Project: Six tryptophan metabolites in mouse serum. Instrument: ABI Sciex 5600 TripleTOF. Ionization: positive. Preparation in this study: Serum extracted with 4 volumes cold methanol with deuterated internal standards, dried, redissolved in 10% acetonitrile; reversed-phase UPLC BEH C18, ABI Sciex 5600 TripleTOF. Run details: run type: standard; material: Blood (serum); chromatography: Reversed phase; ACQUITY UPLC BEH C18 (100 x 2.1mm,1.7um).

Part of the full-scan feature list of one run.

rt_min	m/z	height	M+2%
4.63	293.8551	1.6e2	-
4.63	275.8889	1.5e2	-
4.63	184.9846	1.3e2	-
4.63	179.1079	1.1e2	-
4.63	94.9656	9.2e1	-
4.63	210.9325	9.1e1	-
4.63	167.0676	9.0e1	-
4.63	165.0899	7.3e1	-
4.63	167.1066	6.5e1	-
4.63	111.9689	6.0e1	-
4.67	366.1451	8.6e2	-
4.67	409.2779	2.8e2	-
4.67	185.0788	2.7e2	-
4.67	195.9121	2.4e2	-
4.67	483.3513	2.0e2	-
4.67	395.2636	2.0e2	-
4.67	313.9071	1.9e2	-
4.67	351.2370	1.6e2	-
4.67	127.9736	1.5e2	-
4.67	123.9637	1.4e2	-
4.67	373.0976	1.2e2	-
4.67	114.0926	1.2e2	-
4.67	355.0688	9.4e1	-
4.67	158.0023	7.8e1	-
4.67	135.9257	5.8e1	-
4.71	305.1568	8.1e2	-
4.71	146.0599	5.1e2	-
4.71	283.1760	1.9e2	-
4.71	319.1324	1.3e2	-
4.71	205.0844	6.5e1	-
4.71	157.0456	4.3e1	-
4.75	330.1964	7.7e1	-
4.79	257.2491	1.3e2	-
4.79	82.0133	1.1e2	-
4.79	279.0908	1.0e2	-
4.79	257.0997	9.8e1	-
4.79	155.0661	9.4e1	-
4.79	183.9622	9.3e1	-
4.79	401.2149	9.2e1	-
4.79	369.1950	8.8e1	-
4.79	132.9635	6.6e1	-
4.79	151.0746	5.6e1	-
4.79	121.0643	4.6e1	-
4.83	130.1588	5.1e2	-
4.83	302.1687	2.4e2	-
4.83	357.1943	2.1e2	-
4.83	393.2975	2.1e2	-
4.83	279.0952	1.9e2	-
4.83	309.2263	1.8e2	-
4.83	228.0900	1.7e2	-
4.83	172.9764	1.6e2	-
4.83	360.2108	1.4e2	-
4.83	191.9352	1.3e2	-
4.83	109.9435	1.2e2	-
4.83	107.9499	1.2e2	-
4.83	249.1859	1.2e2	-
4.83	157.9666	1.1e2	-
4.83	184.9243	1.0e2	-
4.83	89.5074	8.3e1	-
4.83	125.0589	7.0e1	-
4.83	171.0628	6.6e1	-
4.83	95.9513	3.7e1	-
4.87	213.0742	7.3e1	-
4.87	174.9541	6.7e1	-
4.87	282.9038	4.5e1	-
4.95	193.0829	8.4e1	-
4.95	445.1248	7.4e1	-
4.99	153.0894	1.1e2	-
4.99	415.2270	9.3e1	-
4.99	475.2879	9.1e1	-
4.99	140.9960	9.1e1	-
4.99	241.0699	8.6e1	-
4.99	297.1317	8.2e1	-
4.99	177.0903	6.7e1	-
4.99	235.0959	6.4e1	-
4.99	130.0657	5.9e1	-
4.99	337.1051	5.6e1	-
4.99	167.0679	5.4e1	-
5.03	239.0896	2.8e2	-
5.03	195.0989	2.1e2	-
5.03	372.1027	1.9e2	-
5.03	351.2384	1.8e2	-
5.03	395.2633	1.7e2	-
5.03	167.9162	1.6e2	-
5.03	536.1667	1.5e2	-
5.03	77.9978	1.2e2	-
5.03	288.9223	1.1e2	-
5.03	303.8845	9.7e1	-
5.03	237.1095	9.7e1	-
5.03	158.1556	9.5e1	-
5.03	87.9431	9.4e1	-
5.03	253.8371	8.0e1	-
5.03	160.9641	8.0e1	-
5.03	54.4970	7.6e1	-
5.03	183.9281	6.8e1	-
5.03	125.0946	5.6e1	-
5.03	184.9613	5.1e1	-
5.07	337.2237	6.9e1	-
5.07	221.1544	6.3e1	-
5.07	141.0917	5.6e1	-
